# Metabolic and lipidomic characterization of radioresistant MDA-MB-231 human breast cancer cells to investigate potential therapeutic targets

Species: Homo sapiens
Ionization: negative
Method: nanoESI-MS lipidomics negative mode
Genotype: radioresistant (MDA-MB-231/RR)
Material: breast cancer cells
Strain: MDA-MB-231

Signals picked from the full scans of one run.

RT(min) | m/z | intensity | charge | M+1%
1.52 | 410.4 | 9.2e1 | - | -
1.52 | 452.1 | 9.1e1 | - | -
1.52 | 566.6 | 8.8e1 | 1 | 0
1.52 | 479.8 | 8.5e1 | - | -
1.52 | 478.4 | 8.5e1 | - | -
1.52 | 562.8 | 8.4e1 | 1 | 0
1.52 | 535.4 | 8.0e1 | - | -
1.52 | 425.2 | 7.9e1 | - | -
1.52 | 467.2 | 7.5e1 | 1 | 46
1.52 | 433.2 | 7.3e1 | - | -
1.52 | 407.4 | 7.3e1 | - | -
1.52 | 431.3 | 7.3e1 | - | -
1.52 | 407.9 | 7.1e1 | - | -
1.52 | 470.6 | 7.1e1 | - | -
1.52 | 510.0 | 7.1e1 | - | -
1.52 | 437.3 | 6.9e1 | - | -
1.52 | 539.0 | 6.3e1 | - | -
1.52 | 443.9 | 8.3e1 | - | -
1.53 | 508.8 | 8.6e1 | - | -
1.53 | 564.6 | 7.3e1 | - | -
1.53 | 522.5 | 7.0e1 | - | -
1.53 | 468.4 | 6.6e1 | - | -
1.53 | 446.7 | 6.5e1 | - | -
1.53 | 464.6 | 1.1e2 | - | -
1.53 | 463.9 | 1.2e2 | - | -
1.53 | 568.3 | 8.8e1 | 1 | 0
1.53 | 404.5 | 8.5e1 | - | -
1.53 | 560.8 | 6.9e1 | - | -
1.53 | 405.8 | 6.6e1 | - | -
1.53 | 447.2 | 6.2e1 | 1 | 0
1.54 | 403.8 | 1.4e2 | - | -
1.54 | 403.2 | 1.1e2 | - | -
1.54 | 462.9 | 8.9e1 | - | -
1.54 | 405.3 | 8.1e1 | - | -
1.54 | 418.7 | 7.5e1 | 1 | 0
1.54 | 493.4 | 6.8e1 | - | -
1.54 | 459.7 | 6.3e1 | 1 | 0
1.54 | 409.7 | 9.6e1 | 1 | 0
1.54 | 445.2 | 1.2e2 | 1 | 34
1.54 | 405.0 | 1.0e2 | 1 | 0
1.54 | 444.3 | 8.0e1 | - | -
1.54 | 456.9 | 6.4e1 | - | -
1.54 | 480.9 | 7.4e1 | - | -
1.54 | 472.6 | 6.3e1 | - | -
1.55 | 464.1 | 6.7e1 | - | -
1.55 | 463.2 | 8.2e1 | - | -
1.55 | 442.2 | 6.8e1 | - | -
1.55 | 464.6 | 9.5e1 | - | -
1.55 | 561.3 | 7.2e1 | - | -
1.55 | 570.3 | 1.7e2 | - | -
1.55 | 406.8 | 1.3e2 | - | -
1.55 | 423.1 | 1.3e2 | - | -
1.55 | 453.0 | 1.2e2 | - | -
1.55 | 562.4 | 1.2e2 | 1 | 40
1.55 | 537.5 | 1.1e2 | 1 | 0
1.55 | 430.9 | 9.7e1 | - | -
1.55 | 461.9 | 9.6e1 | - | -
1.55 | 470.7 | 8.9e1 | - | -
1.55 | 441.7 | 8.5e1 | - | -
1.55 | 468.6 | 7.1e1 | - | -
1.55 | 472.0 | 6.7e1 | - | -
1.55 | 405.8 | 6.5e1 | 1 | 0
1.55 | 444.9 | 6.4e1 | - | -
1.56 | 461.6 | 1.2e2 | - | -
1.56 | 467.1 | 1.1e2 | - | -
1.56 | 404.4 | 1.1e2 | - | -
1.56 | 487.9 | 8.0e1 | - | -
1.56 | 466.4 | 7.6e1 | - | -
1.56 | 537.9 | 6.6e1 | 1 | 0
1.56 | 492.2 | 6.2e1 | - | -
1.56 | 403.8 | 1.4e2 | 1 | 33
1.56 | 402.8 | 8.3e1 | - | -
1.56 | 441.1 | 6.4e1 | - | -
1.56 | 446.5 | 6.5e1 | - | -
1.57 | 563.6 | 6.5e1 | - | -
1.57 | 535.2 | 6.9e1 | - | -
1.57 | 403.5 | 1.1e2 | - | -
1.57 | 536.3 | 8.4e1 | - | -
1.57 | 403.1 | 1.0e2 | - | -
1.57 | 585.2 | 8.8e1 | - | -
1.57 | 406.7 | 7.2e1 | 1 | 0
1.57 | 510.5 | 6.5e1 | - | -
1.57 | 537.8 | 6.2e1 | - | -
1.57 | 581.1 | 6.7e1 | 1 | 0
1.57 | 466.8 | 6.3e1 | 1 | 0
1.58 | 462.3 | 8.8e1 | - | -
1.58 | 584.5 | 8.7e1 | - | -
1.58 | 541.0 | 7.5e1 | 1 | 0
1.58 | 609.2 | 7.4e1 | 1 | 62
1.58 | 585.6 | 7.3e1 | - | -
1.58 | 509.3 | 7.1e1 | - | -
1.58 | 511.9 | 6.4e1 | 1 | 0
1.58 | 461.5 | 6.3e1 | - | -
1.58 | 536.8 | 1.2e2 | - | -
1.58 | 578.8 | 1.0e2 | - | -
1.58 | 447.2 | 8.1e1 | - | -
1.58 | 441.6 | 7.3e1 | - | -
1.58 | 564.8 | 7.2e1 | 1 | 0
1.58 | 470.7 | 6.8e1 | - | -
1.58 | 508.7 | 6.7e1 | - | -
1.58 | 901.3 | 9.7e1 | - | -
1.58 | 563.4 | 7.6e1 | - | -
1.58 | 558.0 | 7.0e1 | - | -
1.59 | 536.3 | 1.1e2 | - | -
1.59 | 448.4 | 9.0e1 | - | -
1.59 | 539.5 | 7.3e1 | - | -
1.59 | 578.0 | 6.7e1 | - | -
1.59 | 542.1 | 6.7e1 | 1 | 0
1.59 | 797.0 | 6.4e1 | - | -
1.59 | 883.6 | 1.3e2 | - | -
1.59 | 686.0 | 1.2e2 | - | -
1.59 | 731.1 | 9.7e1 | - | -
1.59 | 404.4 | 9.0e1 | 1 | 0
1.59 | 580.4 | 8.0e1 | - | -
1.59 | 407.2 | 7.4e1 | - | -
1.59 | 553.8 | 6.8e1 | - | -
1.59 | 606.1 | 6.7e1 | - | -
1.59 | 465.1 | 6.7e1 | - | -
1.59 | 466.8 | 6.5e1 | - | -
1.59 | 564.5 | 6.4e1 | - | -
1.59 | 562.3 | 8.2e1 | - | -
1.59 | 562.6 | 6.7e1 | - | -
1.59 | 551.8 | 6.6e1 | 1 | 0
1.59 | 404.9 | 6.4e1 | - | -
1.60 | 463.7 | 1.1e2 | - | -
1.60 | 565.5 | 7.4e1 | 1 | 0
1.60 | 592.4 | 7.0e1 | - | -
1.60 | 566.3 | 6.4e1 | 1 | 0
1.61 | 403.9 | 1.1e2 | - | -
1.61 | 564.8 | 7.7e1 | - | -
1.61 | 565.3 | 7.6e1 | - | -
1.61 | 856.3 | 7.3e1 | 1 | 0
1.61 | 587.5 | 7.7e1 | - | -
1.61 | 589.9 | 7.2e1 | - | -
1.61 | 405.9 | 6.3e1 | 1 | 0
1.61 | 463.4 | 1.3e2 | - | -
1.61 | 741.0 | 1.1e2 | 1 | 0
1.61 | 404.5 | 1.1e2 | - | -
1.61 | 649.5 | 7.0e1 | - | -
1.61 | 565.9 | 6.4e1 | - | -
1.62 | 409.1 | 7.5e1 | - | -
1.62 | 463.6 | 7.1e1 | - | -
1.62 | 538.5 | 7.1e1 | 1 | 0
1.62 | 560.6 | 7.0e1 | - | -
1.62 | 404.8 | 7.7e1 | - | -
1.62 | 438.5 | 9.0e1 | 1 | 0
1.62 | 562.7 | 6.9e1 | - | -
1.63 | 536.9 | 7.9e1 | 1 | 0
1.63 | 539.6 | 1.5e2 | - | -
1.63 | 403.8 | 9.0e1 | - | -
1.63 | 563.8 | 7.9e1 | 1 | 53
1.63 | 402.9 | 6.8e1 | - | -
1.63 | 565.1 | 7.6e1 | 1 | 0
1.63 | 536.4 | 1.1e2 | 1 | 0
1.63 | 404.2 | 1.0e2 | - | -
1.64 | 563.2 | 7.4e1 | - | -
1.64 | 534.9 | 8.3e1 | - | -
1.64 | 467.5 | 7.1e1 | - | -
1.64 | 466.1 | 1.0e2 | - | -
1.64 | 403.1 | 9.1e1 | - | -
1.64 | 405.3 | 8.9e1 | - | -
1.64 | 461.6 | 8.7e1 | - | -
1.64 | 465.9 | 8.1e1 | - | -
1.64 | 405.6 | 6.3e1 | - | -
1.64 | 403.6 | 1.6e2 | - | -
1.64 | 403.9 | 9.2e1 | - | -
1.64 | 404.5 | 7.6e1 | - | -
1.64 | 463.7 | 1.3e2 | - | -
1.65 | 538.0 | 7.5e1 | - | -
1.65 | 466.8 | 7.2e1 | - | -
1.65 | 459.6 | 6.4e1 | - | -
1.65 | 409.8 | 6.3e1 | - | -
1.65 | 461.9 | 9.2e1 | - | -
1.65 | 465.6 | 8.6e1 | - | -
1.65 | 452.5 | 7.9e1 | - | -
1.65 | 562.4 | 7.7e1 | - | -
1.65 | 481.9 | 7.5e1 | 1 | 0
1.65 | 565.0 | 7.1e1 | - | -
1.65 | 412.9 | 6.4e1 | - | -
1.65 | 407.3 | 7.6e1 | - | -
1.66 | 473.4 | 7.0e1 | 1 | 0
1.66 | 539.0 | 6.8e1 | 1 | 0
1.66 | 435.1 | 6.4e1 | - | -
1.66 | 536.7 | 6.3e1 | - | -
1.66 | 564.1 | 7.0e1 | 1 | 0
1.66 | 404.7 | 9.8e1 | - | -
1.66 | 585.7 | 7.4e1 | - | -
1.67 | 510.9 | 1.3e2 | 1 | 42
1.67 | 563.5 | 9.4e1 | 1 | 0
1.67 | 438.0 | 7.7e1 | - | -
1.67 | 442.8 | 7.4e1 | - | -
1.67 | 410.9 | 1.1e2 | - | -
1.67 | 406.0 | 9.5e1 | 1 | 31
1.67 | 1057.7 | 9.0e1 | - | -
1.67 | 467.2 | 8.6e1 | - | -
1.67 | 438.9 | 8.1e1 | - | -
1.67 | 566.0 | 6.9e1 | - | -
1.68 | 407.6 | 1.6e2 | - | -
1.68 | 538.0 | 8.2e1 | - | -
1.68 | 537.2 | 7.7e1 | - | -
1.68 | 404.3 | 8.1e1 | - | -
1.68 | 443.8 | 6.6e1 | - | -
1.68 | 412.8 | 1.0e2 | - | -
1.68 | 446.8 | 9.4e1 | - | -
1.68 | 562.8 | 1.0e2 | - | -
1.68 | 540.8 | 8.0e1 | 1 | 0
1.68 | 591.5 | 6.9e1 | 1 | 0
1.68 | 565.1 | 7.6e1 | 1 | 0
1.68 | 564.3 | 6.7e1 | - | -
1.69 | 565.0 | 8.2e1 | 1 | 53
1.69 | 566.7 | 7.3e1 | 1 | 0
1.69 | 537.9 | 6.6e1 | 1 | 0
1.69 | 561.9 | 8.5e1 | - | -
1.69 | 533.7 | 7.5e1 | - | -
1.69 | 537.3 | 6.5e1 | 1 | 0
1.69 | 403.3 | 7.9e1 | - | -
1.69 | 561.3 | 7.7e1 | - | -
1.70 | 459.8 | 7.0e1 | 1 | 0
1.70 | 413.6 | 6.7e1 | 1 | 0
1.70 | 539.5 | 7.7e1 | - | -
1.70 | 536.8 | 1.1e2 | - | -
1.70 | 432.3 | 8.8e1 | - | -
1.70 | 564.4 | 8.0e1 | 1 | 0
1.70 | 428.9 | 7.5e1 | - | -
1.71 | 432.6 | 1.0e2 | - | -
1.71 | 511.9 | 6.2e1 | 1 | 0
1.71 | 405.7 | 8.7e1 | 1 | 0
1.71 | 586.7 | 7.4e1 | 1 | 0
1.71 | 563.3 | 1.3e2 | - | -
1.71 | 562.0 | 9.8e1 | - | -
1.71 | 563.9 | 8.6e1 | - | -
1.71 | 565.0 | 6.7e1 | - | -
1.72 | 560.6 | 7.6e1 | - | -
1.72 | 538.2 | 7.0e1 | - | -
1.72 | 536.9 | 6.3e1 | - | -
1.72 | 560.2 | 6.5e1 | - | -
1.72 | 564.6 | 6.5e1 | - | -
1.73 | 534.9 | 1.3e2 | - | -
1.73 | 466.6 | 1.1e2 | 1 | 0
1.73 | 510.8 | 9.1e1 | - | -
1.73 | 561.9 | 6.9e1 | - | -
1.73 | 538.7 | 6.5e1 | - | -
1.73 | 538.1 | 9.1e1 | - | -
1.73 | 405.9 | 8.0e1 | 1 | 0
1.74 | 404.5 | 8.6e1 | - | -
1.74 | 508.2 | 8.2e1 | - | -
1.74 | 404.0 | 7.6e1 | 1 | 0
1.75 | 478.2 | 1.2e2 | 1 | 0
1.75 | 537.3 | 8.0e1 | - | -
1.76 | 564.7 | 1.1e2 | - | -
1.76 | 563.5 | 8.2e1 | - | -
1.76 | 564.0 | 8.2e1 | 1 | 0
1.76 | 566.3 | 8.5e1 | - | -
1.76 | 536.4 | 7.6e1 | - | -
1.76 | 536.8 | 6.3e1 | - | -
1.77 | 538.2 | 1.2e2 | 1 | 0
1.77 | 563.9 | 9.3e1 | 1 | 33
1.77 | 563.0 | 7.6e1 | - | -
1.78 | 439.6 | 7.5e1 | - | -
1.78 | 536.1 | 6.4e1 | - | -
1.78 | 511.3 | 6.4e1 | 1 | 0
1.78 | 474.6 | 1.0e2 | 1 | 0
1.78 | 561.8 | 6.4e1 | - | -
1.79 | 563.5 | 9.3e1 | - | -
1.79 | 508.6 | 1.5e2 | 1 | 0
1.79 | 585.0 | 9.7e1 | - | -
1.79 | 408.3 | 6.5e1 | - | -
1.79 | 535.4 | 1.1e2 | - | -
1.79 | 403.7 | 1.1e2 | - | -
1.79 | 536.5 | 8.6e1 | - | -
1.79 | 562.8 | 8.1e1 | - | -
1.79 | 404.5 | 7.2e1 | 1 | 0
1.79 | 566.0 | 6.3e1 | 1 | 0
1.79 | 586.0 | 6.3e1 | - | -
1.79 | 559.3 | 1.2e2 | - | -
1.79 | 467.1 | 7.4e1 | - | -
1.80 | 564.5 | 9.6e1 | 1 | 0
1.80 | 586.6 | 6.3e1 | 1 | 0
1.80 | 466.6 | 7.8e1 | 1 | 0
1.80 | 788.3 | 1.0e2 | - | -
1.80 | 588.5 | 7.3e1 | - | -
1.80 | 537.7 | 6.2e1 | - | -
1.80 | 537.5 | 8.1e1 | 1 | 0
1.81 | 404.5 | 8.6e1 | 1 | 0
1.81 | 540.0 | 7.6e1 | - | -
1.81 | 403.4 | 1.0e2 | 1 | 0
1.81 | 1044.7 | 1.8e2 | - | -
1.81 | 853.9 | 9.5e1 | - | -
1.81 | 541.4 | 8.9e1 | 1 | 0
1.81 | 1047.7 | 8.7e1 | 1 | 0
1.81 | 813.6 | 7.8e1 | 1 | 0
1.81 | 787.4 | 7.7e1 | - | -
1.81 | 549.9 | 7.7e1 | - | -
1.81 | 606.1 | 7.2e1 | - | -
1.82 | 842.2 | 1.4e2 | - | -
1.82 | 866.4 | 1.2e2 | 1 | 0
1.82 | 403.8 | 9.2e1 | 1 | 0
1.82 | 538.5 | 8.6e1 | - | -
1.82 | 523.1 | 7.8e1 | - | -
1.82 | 566.7 | 7.3e1 | - | -
1.82 | 551.2 | 6.5e1 | - | -
1.82 | 579.0 | 6.4e1 | - | -
1.82 | 404.9 | 6.2e1 | - | -
1.82 | 540.0 | 1.0e2 | - | -
1.82 | 407.9 | 9.3e1 | - | -
1.82 | 1046.0 | 8.5e1 | - | -
1.82 | 1044.1 | 8.3e1 | - | -
1.82 | 568.2 | 8.2e1 | - | -
1.82 | 540.9 | 7.7e1 | - | -
1.82 | 405.6 | 7.0e1 | - | -
1.82 | 747.8 | 6.8e1 | - | -
1.82 | 564.7 | 1.1e2 | 1 | 0
1.82 | 539.6 | 7.3e1 | - | -
1.82 | 536.9 | 6.5e1 | - | -
1.83 | 566.0 | 9.7e1 | 1 | 51
1.83 | 478.5 | 7.0e1 | - | -
1.83 | 541.4 | 8.0e1 | - | -
1.84 | 537.7 | 6.8e1 | - | -
1.84 | 536.6 | 6.9e1 | - | -
1.84 | 567.7 | 9.2e1 | - | -
1.85 | 562.5 | 6.2e1 | - | -
1.85 | 539.3 | 7.8e1 | - | -
1.85 | 536.3 | 8.5e1 | - | -
1.85 | 564.8 | 7.4e1 | - | -
1.85 | 562.0 | 8.6e1 | 1 | 0
1.85 | 451.3 | 6.3e1 | 1 | 0
1.86 | 537.4 | 8.3e1 | 1 | 0
1.86 | 509.7 | 7.4e1 | - | -
1.86 | 569.9 | 8.4e1 | - | -
1.86 | 563.6 | 1.0e2 | 1 | 44
1.86 | 565.1 | 8.8e1 | - | -
1.86 | 562.4 | 7.5e1 | - | -
1.87 | 560.8 | 1.3e2 | - | -
1.87 | 466.7 | 8.4e1 | - | -
1.87 | 535.9 | 6.7e1 | - | -
1.87 | 464.7 | 9.7e1 | - | -
1.87 | 589.5 | 6.6e1 | - | -
1.87 | 422.9 | 6.3e1 | - | -
1.88 | 539.2 | 1.2e2 | - | -
1.88 | 561.5 | 8.5e1 | - | -
1.88 | 584.6 | 7.6e1 | - | -
1.88 | 511.0 | 6.2e1 | 1 | 0
1.89 | 551.0 | 9.2e1 | - | -
1.89 | 537.1 | 7.4e1 | - | -
1.89 | 564.6 | 6.3e1 | - | -
1.89 | 561.8 | 7.1e1 | - | -
1.89 | 1046.1 | 1.9e2 | - | -
1.89 | 1061.6 | 9.8e1 | 1 | 86
1.89 | 1076.4 | 9.1e1 | - | -
1.89 | 423.5 | 8.6e1 | - | -
1.89 | 1108.1 | 8.5e1 | 1 | 0
1.89 | 873.9 | 7.5e1 | - | -
1.89 | 582.0 | 7.4e1 | - | -
1.89 | 572.0 | 7.0e1 | - | -
1.89 | 406.1 | 6.3e1 | - | -
1.89 | 1071.0 | 1.1e2 | - | -
1.89 | 1044.9 | 9.3e1 | - | -
1.89 | 600.7 | 8.8e1 | - | -
1.89 | 411.7 | 8.0e1 | 1 | 0
1.90 | 1073.0 | 1.0e2 | - | -
1.90 | 414.9 | 8.3e1 | - | -
1.90 | 466.9 | 8.3e1 | - | -
1.90 | 1041.8 | 7.4e1 | - | -
1.90 | 565.0 | 7.8e1 | - | -
1.90 | 426.7 | 7.7e1 | - | -
1.90 | 412.2 | 6.7e1 | - | -
1.90 | 535.2 | 9.7e1 | - | -
1.90 | 537.0 | 1.1e2 | - | -
1.90 | 564.8 | 8.1e1 | - | -
1.90 | 537.8 | 7.5e1 | - | -
1.91 | 510.9 | 6.8e1 | 1 | 0
1.92 | 563.0 | 6.7e1 | - | -
1.93 | 424.5 | 6.6e1 | - | -
1.93 | 405.8 | 6.9e1 | - | -
1.94 | 586.0 | 1.3e2 | - | -
1.94 | 587.4 | 9.3e1 | - | -
1.94 | 534.9 | 7.4e1 | - | -
1.94 | 584.8 | 8.3e1 | - | -
1.94 | 508.9 | 6.9e1 | - | -
1.95 | 852.2 | 7.6e1 | - | -
1.95 | 511.3 | 6.5e1 | 1 | 0
1.95 | 834.6 | 9.9e1 | - | -
1.95 | 1041.9 | 8.0e1 | - | -
1.95 | 562.7 | 7.7e1 | - | -
1.95 | 543.4 | 7.3e1 | - | -
1.95 | 427.1 | 7.0e1 | - | -
1.95 | 538.4 | 6.7e1 | - | -
1.95 | 511.9 | 6.3e1 | 1 | 0
1.96 | 536.7 | 1.2e2 | - | -
1.96 | 563.2 | 1.3e2 | 1 | 41
1.96 | 561.0 | 1.1e2 | - | -
1.96 | 535.5 | 9.5e1 | - | -
1.96 | 404.8 | 7.8e1 | - | -
1.96 | 404.3 | 7.3e1 | - | -
1.96 | 483.7 | 8.3e1 | - | -
1.97 | 566.0 | 6.8e1 | - | -
1.97 | 562.5 | 8.7e1 | - | -
1.98 | 535.9 | 9.0e1 | - | -
1.98 | 538.4 | 9.8e1 | - | -
1.98 | 563.1 | 9.4e1 | 1 | 0
